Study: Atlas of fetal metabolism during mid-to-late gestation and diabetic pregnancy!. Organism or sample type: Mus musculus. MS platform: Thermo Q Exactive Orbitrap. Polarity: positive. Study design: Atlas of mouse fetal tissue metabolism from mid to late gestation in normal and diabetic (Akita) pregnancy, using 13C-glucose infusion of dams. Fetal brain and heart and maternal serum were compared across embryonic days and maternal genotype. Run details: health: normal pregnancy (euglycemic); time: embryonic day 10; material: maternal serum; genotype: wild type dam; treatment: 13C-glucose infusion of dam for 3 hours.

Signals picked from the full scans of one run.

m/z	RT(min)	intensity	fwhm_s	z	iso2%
238.8905	17.94	1.9e4	25	-	-
274.8577	17.94	1.6e4	25	-	-
316.8144	17.94	1.3e4	21	-	-
366.8209	17.94	1.2e4	21	-	-
422.7749	17.94	8.0e3	18	-	-
174.8956	17.94	8.0e3	46	-	-
250.8966	17.94	7.4e3	18	-	-
410.8182	17.94	6.4e3	14	-	-
372.8622	17.94	5.8e3	14	-	-
154.9177	17.94	5.6e3	38	-	-
351.1304	17.94	5.0e3	64	-	-
266.8649	18.00	4.0e4	25	-	-
218.8910	18.00	2.8e4	25	-	-
234.8694	18.00	2.7e4	25	-	-
328.8649	18.00	1.9e4	25	-	-
258.8837	18.00	1.8e4	25	-	-
235.9564	18.00	9.5e3	61	-	-
196.8780	18.00	9.0e3	25	-	-
306.8577	18.00	8.4e3	25	-	-
316.8673	18.00	7.5e3	18	-	-
212.9405	18.00	7.5e3	47	-	-
220.8893	18.00	7.1e3	18	-	-
244.9246	18.00	6.6e3	18	-	-
406.8011	18.00	6.5e3	18	-	-
224.9120	18.00	6.3e3	14	-	-
574.8030	18.00	6.2e3	14	-	-
172.1692	18.00	5.5e3	250	-	-
260.8818	18.00	5.1e3	14	-	-
173.1532	18.00	5.0e3	57	-	-
129.0658	18.00	4.9e3	183	-	-
156.1381	18.00	4.3e3	36	-	-
139.9777	18.00	4.1e3	29	-	-
156.9452	18.06	2.2e4	43	-	-
300.8405	18.06	1.6e4	25	-	-
272.0322	18.06	1.5e4	43	-	-
222.9167	18.06	1.4e4	29	-	-
234.9223	18.06	1.2e4	36	-	-
211.9567	18.06	1.1e4	61	-	-
394.8451	18.06	1.0e4	25	-	-
350.8471	18.06	8.0e3	36	-	-
200.9349	18.06	7.8e3	43	-	-
186.9179	18.06	6.0e3	36	-	-
290.9092	18.06	5.9e3	29	-	-
268.8630	18.06	5.6e3	14	-	-
152.9234	18.06	5.4e3	29	-	-
196.9377	18.06	4.9e3	25	-	-
322.9017	18.06	4.4e3	25	-	-
184.9197	18.12	7.4e4	47	-	-
142.0263	18.12	2.9e4	61	-	-
178.9027	18.12	2.7e4	65	-	-
289.9332	18.12	1.4e4	83	-	-
219.9290	18.12	1.2e4	68	-	-
378.8719	18.12	1.1e4	90	-	-
312.8910	18.12	9.5e3	47	-	-
228.0062	18.12	6.2e3	47	-	-
412.8475	18.12	6.1e3	18	-	-
278.9113	18.12	5.5e3	32	-	-
266.9064	18.12	5.4e3	32	-	-
187.1074	18.12	4.4e3	22	-	-
300.8932	18.12	4.2e3	18	-	-
209.0685	18.18	6.9e4	100	1	7
218.8952	18.18	3.4e4	75	-	-
202.9176	18.18	3.2e4	47	1	24
212.0580	18.18	2.2e4	33	-	-
242.9098	18.18	1.5e4	54	-	-
284.8665	18.18	1.4e4	58	-	-
175.1187	18.18	1.4e4	161	-	-
218.0420	18.18	1.2e4	68	-	-
158.9218	18.18	1.2e4	54	-	-
356.8887	18.18	1.1e4	61	-	-
312.8991	18.18	1.1e4	83	-	-
180.9038	18.18	1.1e4	58	-	-
228.1954	18.18	1.0e4	186	-	-
308.8813	18.18	8.9e3	43	-	-
434.8667	18.18	8.7e3	72	-	-
212.1112	18.18	6.9e3	136	-	-
228.9096	18.18	6.3e3	32	-	-
334.8729	18.18	6.0e3	50	-	-
125.0961	18.18	4.1e3	32	-	-
250.8909	18.24	2.0e4	43	-	-
136.9460	18.24	2.0e4	61	-	-
213.0941	18.24	1.9e4	96	-	-
290.9171	18.24	7.5e3	101	-	-
206.1021	18.24	4.1e3	155	-	-
138.0703	18.24	3.6e3	29	-	-
438.8378	18.30	1.1e4	104	-	-
390.8762	18.30	9.6e3	104	-	-
118.0526	18.30	5.8e3	130	-	-
200.1641	18.30	4.8e3	133	-	-
342.1690	18.30	4.0e3	43	-	-
313.9328	18.30	3.7e3	40	-	-
198.1488	18.30	3.5e3	18	-	-
168.9457	18.36	4.8e4	140	-	-
250.9326	18.36	4.9e3	104	-	-
140.9712	18.42	2.5e4	280	-	-
206.9432	18.42	7.7e3	232	-	-
296.9171	18.42	5.8e3	72	-	-
400.8802	18.42	5.2e3	218	-	-
128.9534	18.48	9.9e4	211	-	-
234.9172	18.48	1.1e4	97	-	-
292.9072	18.48	6.5e3	119	-	-
268.8926	18.54	1.2e4	249	-	-
296.0504	18.54	6.1e3	222	-	-
186.1234	18.54	4.6e3	302	-	-
212.1292	18.60	4.4e4	69	-	-
186.9437	18.60	3.9e4	287	-	-
142.9478	18.60	2.2e4	270	-	-
228.9502	18.60	9.0e3	277	-	-
422.8627	18.60	8.7e3	228	-	-
102.0132	18.60	7.0e3	302	-	-
306.9275	18.60	6.1e3	260	-	-
274.9354	18.60	4.6e3	51	-	-
133.0970	18.60	4.6e3	90	-	-
183.1377	18.60	4.5e3	18	-	-
155.1427	18.60	3.9e3	32	-	-
226.9358	18.66	1.4e4	210	-	-
188.9412	18.66	6.4e3	273	-	-
235.1168	18.66	6.0e3	295	-	-
432.2365	18.66	4.9e3	114	-	-
331.0013	18.66	4.0e3	90	-	-
212.1144	18.72	9.1e3	165	-	-
180.9637	18.72	5.4e3	172	-	-
215.0156	18.72	5.0e3	245	-	-
164.9297	18.78	1.2e4	176	-	-
284.2939	18.78	4.6e3	104	-	-
205.1179	18.78	4.2e3	47	-	-
340.0400	18.78	4.1e3	47	-	-
367.9103	18.84	7.2e3	112	-	-
106.9717	18.84	5.6e3	280	-	-
275.9559	18.84	3.9e3	58	-	-
286.2006	18.84	3.9e3	54	-	-
212.1756	18.90	3.8e4	40	-	-
114.0551	18.90	7.2e3	322	-	-
184.9609	18.90	6.8e3	277	-	-
406.8862	18.90	6.5e3	273	-	-
99.0556	18.90	4.0e3	29	-	-
212.1051	18.96	3.0e4	161	-	-
362.8967	18.96	8.6e3	277	-	-
112.0758	18.96	5.5e3	50	-	-
116.1071	18.96	4.4e3	126	-	-
458.8845	18.96	4.2e3	40	-	-
536.8616	18.96	3.7e3	40	-	-
143.0393	19.02	1.4e5	312	1	-
203.9553	19.02	2.6e4	283	-	-
212.0807	19.02	1.3e4	143	-	-
212.1725	19.02	1.1e4	25	-	-
300.2006	19.02	5.1e3	308	-	-
100.0396	19.02	4.3e3	151	-	-
218.9481	19.08	1.9e4	280	-	-
290.2679	19.08	6.3e3	189	-	-
405.1983	19.08	4.2e3	83	-	-
268.1030	19.08	3.7e3	79	-	-
212.0522	19.20	1.1e4	155	-	-
171.1725	19.20	5.0e3	65	-	-
215.0758	19.20	3.9e3	29	-	-
84.0449	19.26	4.3e3	122	-	-
271.2260	19.26	4.0e3	61	-	-
198.1487	19.26	3.6e3	50	-	-
212.1200	19.32	6.5e3	90	-	-
299.9555	19.32	3.9e3	25	-	-
136.0213	19.38	4.1e4	54	-	-
219.9823	19.38	3.5e4	280	-	-
421.3203	19.38	4.3e3	47	-	-
538.8378	19.44	5.6e3	248	-	-
216.1592	19.44	4.3e3	90	-	-
180.1015	19.44	4.1e3	130	-	-
374.9021	19.50	2.2e4	293	-	-
202.0681	19.50	1.3e4	283	-	-
121.9730	19.50	4.5e3	119	-	-
203.0523	19.50	4.5e3	140	-	-
101.0600	19.50	3.8e3	61	-	-
148.0964	19.56	5.8e3	319	-	-
195.9739	19.56	5.2e3	157	-	-
220.9247	19.56	4.8e3	147	-	-
187.9445	19.56	4.7e3	155	-	-
287.2207	19.56	3.9e3	18	-	-
84.0813	19.56	3.7e3	43	-	-
262.9374	19.68	6.3e3	267	-	-
212.1261	19.80	3.6e4	50	-	-
212.0586	19.80	3.1e4	39	-	-
212.0104	19.80	3.0e4	14	-	-
340.9146	19.80	1.7e4	277	-	-
212.1348	19.80	1.1e4	61	-	-
212.0657	19.80	7.3e3	57	-	-
260.9115	19.80	5.5e3	133	-	-
220.1770	19.80	4.9e3	218	-	-
284.2938	19.80	4.6e3	145	-	-
177.0856	19.80	3.8e3	33	-	-
223.9537	19.86	4.3e3	126	-	-
191.1101	19.92	6.3e3	305	-	-
134.0808	19.92	5.3e3	295	-	-
274.9586	19.98	7.4e3	277	-	-
224.1278	19.98	6.1e3	312	-	-
84.0448	19.98	4.2e3	32	-	-
212.1792	20.04	2.3e4	22	-	-
384.9041	20.04	7.0e3	266	-	-
198.9613	20.04	6.3e3	263	-	-
191.1274	20.04	5.1e3	179	-	-
188.0915	20.04	4.7e3	246	-	-
162.0702	20.10	1.2e4	302	-	-
275.9773	20.10	5.8e3	252	-	-
189.1228	20.10	4.7e3	216	-	-
195.9824	20.16	3.5e4	280	-	-
217.9494	20.16	7.2e3	262	-	-
257.1525	20.22	6.5e4	300	-	-
212.1750	20.22	4.3e4	43	-	-
359.9208	20.22	8.2e3	269	-	-
150.0263	20.22	4.2e3	144	-	-
179.0102	20.22	3.9e3	57	-	-
255.2311	20.22	3.7e3	22	-	-
142.0053	20.28	2.1e4	287	-	-
200.2007	20.28	4.6e3	229	-	-
419.8913	20.28	4.3e3	69	-	-
127.1116	20.28	3.5e3	22	-	-
212.1266	20.34	3.9e4	25	-	-
199.0137	20.34	4.3e3	50	-	-
434.8676	20.34	3.6e3	29	-	-
178.9926	20.40	3.6e3	36	-	-
271.0895	20.45	4.3e3	46	-	-
405.1980	20.45	3.6e3	46	-	-
120.0236	20.52	1.6e4	328	-	-
196.9665	20.52	1.3e4	284	-	-
251.9926	20.52	5.8e3	223	-	-
118.0524	20.52	4.3e3	35	-	-
279.0924	20.52	4.1e3	36	-	-
197.0165	20.57	9.1e4	287	-	-
351.9362	20.57	3.9e4	282	-	-
296.9251	20.57	2.2e4	287	-	-
277.9566	20.57	1.5e4	265	-	-
178.9683	20.57	1.5e4	273	-	-
240.0474	20.57	7.2e3	273	-	-
218.9837	20.57	6.5e3	273	-	-
313.9538	20.57	5.1e3	220	-	-
235.9771	20.57	4.8e3	232	-	-
113.0961	20.57	4.0e3	39	-	-
200.1640	20.57	3.8e3	18	-	-
76.0398	20.64	2.1e4	331	-	-
258.1560	20.64	6.5e3	262	-	-
260.9423	20.64	5.9e3	169	-	-
335.9059	20.64	5.7e3	220	-	-
159.1015	20.64	5.3e3	298	-	-
193.1430	20.64	4.2e3	74	-	-
212.0584	20.69	3.0e4	18	-	-
271.1423	20.69	6.0e3	36	-	-
161.0498	20.69	4.1e3	172	-	-
419.8916	20.69	4.0e3	39	-	-
308.9988	20.69	4.0e3	21	-	-
91.0541	20.69	3.8e3	32	-	-
297.9591	20.75	2.9e4	300	-	-
198.0162	20.75	4.7e3	216	-	-
187.1073	20.75	4.0e3	149	-	-
201.9725	20.75	3.7e3	32	-	-
215.9730	20.82	1.5e4	273	-	-
437.8970	20.82	6.8e3	252	-	-
223.9796	20.82	5.6e3	267	-	-
116.1070	20.82	4.3e3	88	-	-
150.0264	20.82	4.3e3	56	-	-
121.9730	20.82	4.2e3	25	-	-
212.1349	20.87	1.0e4	18	-	-
200.1831	20.87	5.8e3	319	-	-
367.9101	20.87	4.2e3	106	-	-
137.0806	20.87	4.0e3	31	-	-
334.9598	20.87	4.0e3	32	-	-
355.9453	20.87	4.0e3	63	-	-
273.9592	20.93	6.2e4	287	-	-
143.0105	20.93	3.4e3	29	-	-
212.1270	20.99	3.7e4	14	-	-
257.9666	20.99	7.7e3	255	-	-
280.9829	20.99	6.0e3	244	-	-
173.1361	20.99	4.7e3	104	-	-
274.9432	21.05	1.9e4	283	-	-
212.1183	21.05	8.8e3	89	-	-
212.1768	21.11	4.6e4	88	-	-
118.1203	21.11	5.4e3	53	-	-
187.9445	21.11	4.0e3	53	-	-
156.0024	21.16	1.5e4	252	-	-
375.9240	21.16	7.6e3	233	-	-
242.1572	21.16	6.2e3	302	-	-
360.9011	21.16	5.8e3	227	-	-
321.9117	21.16	5.1e3	263	-	-
299.9556	21.16	4.6e3	106	-	-
199.0137	21.16	3.9e3	35	-	-
179.0101	21.16	3.6e3	49	-	-
212.1300	21.23	3.9e4	17	-	-
251.9774	21.23	2.7e4	275	-	-
188.1753	21.23	2.6e4	99	-	-
212.0528	21.23	1.4e4	17	-	-
260.9967	21.23	1.0e4	237	-	-
325.9594	21.23	8.3e3	226	-	-
222.9457	21.23	8.2e3	277	-	-
245.0192	21.23	7.5e3	262	-	-
244.1170	21.23	5.6e3	291	-	-
390.8760	21.23	3.8e3	28	-	-
180.1015	21.23	3.7e3	92	-	-
125.0378	21.28	1.2e4	294	-	-
437.9236	21.28	7.6e3	208	-	-
118.0056	21.28	5.9e3	233	-	-
226.0971	21.28	5.2e3	92	-	-
421.3203	21.28	3.9e3	42	-	-
241.0850	21.28	3.9e3	91	-	-
212.1244	21.34	2.1e4	14	-	-
203.0061	21.34	7.8e3	258	-	-
131.1065	21.34	5.8e3	319	-	-
122.9698	21.34	4.6e3	235	-	-
101.0599	21.34	4.3e3	154	-	-
177.0854	21.34	4.2e3	28	-	-
203.0523	21.34	4.0e3	17	-	-
250.9934	21.40	4.9e4	251	-	-
198.0006	21.40	3.8e4	280	-	-
274.9931	21.40	3.2e4	278	-	-
403.9364	21.40	1.2e4	223	-	-
159.0073	21.40	8.0e3	226	-	-
196.1175	21.40	6.5e3	308	-	-
319.9286	21.40	5.0e3	28	-	-
171.1718	21.40	4.9e3	21	-	-
278.9272	21.40	4.6e3	256	-	-
271.0894	21.40	3.9e3	21	-	-
247.9823	21.45	1.6e4	248	-	-
212.1111	21.45	7.6e3	96	-	-
118.0500	21.45	5.6e3	305	-	-
143.0699	21.45	5.5e3	302	-	-
415.9147	21.45	4.3e3	162	-	-
405.1981	21.45	4.0e3	39	-	-
210.0608	21.45	3.6e3	24	-	-
163.0290	21.51	1.9e4	312	-	-
197.1530	21.51	4.6e3	298	-	-
174.0757	21.51	4.2e3	56	-	-
254.0627	21.51	4.0e3	18	-	-
216.0474	21.57	1.3e4	273	-	-
100.0246	21.57	6.8e3	248	-	-
206.1384	21.57	4.9e3	77	-	-
119.0854	21.57	3.8e3	28	-	-
212.1266	21.63	3.9e4	25	-	-
188.0238	21.63	5.7e3	166	-	-
334.9599	21.63	4.1e3	28	-	-
164.0243	21.69	5.8e3	140	-	-
196.0390	21.69	4.9e3	169	-	-
275.9557	21.69	4.7e3	120	-	-
206.1020	21.69	4.4e3	39	-	-
191.1273	21.69	4.2e3	104	-	-
337.9394	21.75	8.1e3	248	-	-
165.0702	21.75	5.5e3	273	-	-
297.9473	21.75	4.9e3	147	-	-
225.1223	21.75	4.5e3	49	-	-
285.1990	21.75	4.3e3	159	-	-
199.0137	21.75	4.1e3	66	-	-
232.1172	21.75	4.1e3	28	-	-
216.1951	21.75	3.3e3	21	-	-
352.9703	21.81	6.6e3	190	-	-
137.0806	21.81	4.7e3	22	-	-
171.1200	21.81	3.8e3	46	-	-
212.1051	21.87	3.2e4	227	-	-
347.9802	21.87	5.7e3	233	-	-
223.0498	21.87	4.9e3	108	-	-
169.0855	21.87	4.9e3	308	-	-
308.9986	21.87	4.4e3	21	-	-
119.0396	21.93	1.3e5	318	-	-
215.1019	21.93	6.5e3	251	-	-
124.0436	21.99	3.8e3	32	-	-
212.0119	22.04	4.4e4	21	-	-
116.0019	22.04	7.4e3	273	-	-
319.9287	22.04	4.5e3	45	-	-
212.1293	22.10	4.0e4	45	-	-
174.0006	22.10	3.5e4	259	-	-
212.0630	22.10	3.3e4	14	-	-
233.9670	22.10	2.2e4	272	-	-
145.0185	22.10	2.0e4	319	-	-
203.9931	22.10	9.5e3	248	-	-
180.0024	22.10	9.2e3	252	-	-
212.0686	22.10	6.2e3	49	-	-
341.9367	22.10	5.8e3	212	-	-
110.0602	22.10	4.1e3	46	-	-
180.9636	22.10	3.8e3	32	-	-
212.0507	22.16	1.2e4	21	-	-
155.9898	22.16	8.2e3	273	-	-
294.0242	22.16	7.9e3	244	-	-
143.0300	22.16	7.1e3	298	-	-
138.0702	22.16	6.0e3	230	-	-
450.0093	22.16	5.7e3	230	-	-
217.0063	22.16	5.7e3	190	-	-
304.9857	22.16	5.1e3	165	-	-
178.9925	22.16	4.7e3	97	-	-
117.1387	22.16	4.1e3	32	-	-
199.9956	22.22	2.0e4	269	-	-
140.9968	22.22	1.7e4	262	-	-
199.9796	22.22	1.3e4	237	-	-
174.0130	22.22	8.9e3	245	-	-
143.0482	22.22	7.4e3	287	-	-
259.9619	22.22	6.1e3	234	-	-
352.9368	22.22	5.0e3	226	-	-
84.0448	22.22	5.0e3	80	-	-
111.0806	22.22	4.6e3	308	-	-
348.9771	22.22	4.3e3	88	-	-
267.9757	22.22	4.2e3	45	-	-
175.1074	22.22	3.9e3	24	-	-
206.1020	22.22	3.8e3	14	-	-
97.9916	22.28	4.7e4	290	-	-
168.0434	22.28	1.1e4	280	-	-
219.9706	22.28	8.5e3	226	-	-
136.1047	22.28	5.6e3	312	-	-
